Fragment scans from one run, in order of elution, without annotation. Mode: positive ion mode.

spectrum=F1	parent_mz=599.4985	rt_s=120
m/z | RA
59.063 | 18
319.195 | 23
337.201 | 3
512.374 | 2
526.284 | 1
563.490 | 1
564.474 | 1
581.396 | 1
597.543 | 1
599.491 | 100

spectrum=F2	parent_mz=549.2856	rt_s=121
m/z | RA
59.063 | 42
104.107 | 39
105.112 | 10
184.072 | 72
185.079 | 15
195.034 | 19
435.169 | 16
489.245 | 14
490.242 | 100
531.364 | 43

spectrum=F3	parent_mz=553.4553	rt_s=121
m/z | RA
59.063 | 29
195.043 | 10
314.236 | 4
359.154 | 10
438.310 | 8
493.299 | 6
518.405 | 6
518.441 | 5
536.405 | 7
553.456 | 100

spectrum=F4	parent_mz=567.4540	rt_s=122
m/z | RA
195.035 | 32
291.161 | 25
507.344 | 44
509.306 | 34
514.434 | 38
522.402 | 24
532.424 | 25
532.447 | 61
549.454 | 86
567.454 | 100

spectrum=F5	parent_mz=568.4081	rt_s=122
m/z | RA
184.073 | 12
492.347 | 6
510.356 | 100
568.408 | 11

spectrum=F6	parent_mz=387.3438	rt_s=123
m/z | RA
59.061 | 63
114.954 | 44
116.968 | 83
193.021 | 100
210.179 | 45
281.242 | 52
327.072 | 56
327.204 | 56
369.040 | 79
370.179 | 79

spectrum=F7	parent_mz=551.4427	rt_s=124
m/z | RA
59.063 | 25
186.075 | 1
195.035 | 14
319.187 | 5
491.306 | 9
492.252 | 23
532.328 | 14
534.192 | 2
551.443 | 100

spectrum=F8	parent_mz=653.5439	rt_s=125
m/z | RA
59.063 | 16
195.034 | 3
459.356 | 5
492.277 | 3
493.273 | 9
515.385 | 3
549.272 | 3
549.321 | 6
635.470 | 8
653.539 | 100

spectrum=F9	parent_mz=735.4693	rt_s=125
m/z | RA
104.113 | 4
195.036 | 100
541.392 | 21
548.319 | 5
617.152 | 6
617.183 | 42
631.300 | 40
675.239 | 21
675.312 | 8

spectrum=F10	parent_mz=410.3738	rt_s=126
m/z | RA
59.063 | 45
113.133 | 3
115.078 | 3
149.024 | 58
167.037 | 6
261.149 | 5
279.161 | 3
393.227 | 17
393.326 | 3
410.375 | 100

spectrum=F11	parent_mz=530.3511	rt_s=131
m/z | RA
104.112 | 6
471.286 | 64
530.351 | 100

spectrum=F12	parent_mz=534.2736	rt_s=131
m/z | RA
244.992 | 6
321.026 | 11
377.093 | 24
433.152 | 100
433.185 | 7
534.278 | 69

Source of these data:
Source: Homo sapiens
This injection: clinical group: healthy control; method: positive mode QTOF; material: fasted plasma
Project: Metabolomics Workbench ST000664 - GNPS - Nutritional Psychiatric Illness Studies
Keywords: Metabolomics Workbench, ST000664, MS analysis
